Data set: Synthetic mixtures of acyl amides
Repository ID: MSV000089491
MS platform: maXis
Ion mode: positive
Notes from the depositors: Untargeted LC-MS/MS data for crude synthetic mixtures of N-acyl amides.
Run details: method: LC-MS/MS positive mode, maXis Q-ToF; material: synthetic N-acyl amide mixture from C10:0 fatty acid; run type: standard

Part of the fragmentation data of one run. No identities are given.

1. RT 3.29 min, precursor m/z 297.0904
strong (>30%): 192.0482
medium (5-30%): 145.0524 177.0258 193.0505
weak (<5%): 88.0392 95.0862 117.0574 146.0557 174.0377 178.0299 194.0451

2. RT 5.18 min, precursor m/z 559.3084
strong (>30%): 126.0221
medium (5-30%): 155.1433 280.1592
weak (<5%): 81.0717 85.1017 95.0862 108.0113 127.0237 128.0187 137.1330 156.1471 281.1607 282.1576

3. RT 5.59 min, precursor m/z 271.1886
strong (>30%): 256.2651 271.1887
medium (5-30%): 88.0755 102.0908 106.0866

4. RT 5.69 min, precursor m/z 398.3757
strong (>30%): 110.0708 156.1387 212.2005 246.1010 398.3747
medium (5-30%): 99.0814 155.1503 157.1387 211.0960 226.2191 229.0742 235.0962
weak (<5%): 95.0836 111.0767 129.1387 200.0532 248.1000

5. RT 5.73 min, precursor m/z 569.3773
strong (>30%): 296.1835
medium (5-30%): 269.1349 297.1896 323.1976 483.3039
weak (<5%): 142.0456 193.0858 207.0950 211.0892 267.1248 298.1900 324.2033 357.1540 429.3564

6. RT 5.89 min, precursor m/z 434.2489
strong (>30%): 159.0921 313.2301
medium (5-30%): 160.0944 162.0358 174.0385 175.0475 176.0544 200.0548 209.0911 235.9911 263.0873 375.1848

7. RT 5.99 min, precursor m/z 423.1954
strong (>30%): 223.0536 252.0340 269.0601
medium (5-30%): 181.0448 195.0351 206.0265 210.0230 224.0560 234.0238 253.0341 270.0626
weak (<5%): 85.1016 95.0839 148.0653 164.0170 166.0336 178.0338 182.0333 183.0603 192.0125 194.0276 207.0313 208.0317 211.0212 225.0509 225.0730 251.0486 271.0604

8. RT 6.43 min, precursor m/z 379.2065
strong (>30%): 149.0054 208.0438 225.0715
medium (5-30%): 146.0578 166.0316 180.0464 209.0464 210.0419 314.1812 340.1730 379.2073
weak (<5%): 150.9999 165.0226 180.0076 182.0463 209.0811 296.1759

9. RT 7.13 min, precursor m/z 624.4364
strong (>30%): 622.0295
medium (5-30%): 306.2048 540.0057 558.0206
weak (<5%): 123.0415 269.9370 307.2084 331.9555 339.1421 340.1910 341.1597 341.2129 351.9626 373.9639 393.9698 413.9739 455.9908 475.9967 477.9870 541.0125

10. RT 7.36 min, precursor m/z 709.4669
strong (>30%): 337.2262 395.2314
medium (5-30%): 338.2289 396.2350
weak (<5%): 123.0413 137.0588 209.0777 237.1099 265.0995 267.1204 277.1425 335.1473 335.1849 335.2225 337.1074 337.1623 338.1115 339.1125 339.1458 339.1804 339.2119 341.1579 357.1048 397.2350 421.2325

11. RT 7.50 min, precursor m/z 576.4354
strong (>30%): 576.4356
medium (5-30%): 211.0986 301.1435 376.2934 377.2769 422.3094 423.3119
weak (<5%): 177.0899

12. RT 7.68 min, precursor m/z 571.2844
strong (>30%): 417.1507 571.2846
medium (5-30%): 264.1568 296.1288 298.1477 330.1181 331.1195 371.1462 372.1299 418.1528
weak (<5%): 123.0430 123.0827 141.9953 166.0487 175.9764 209.0798 220.1658 263.0144 265.1604 297.1338 299.1442 332.1173 373.1579 374.1247 419.1491 527.2832 553.2732
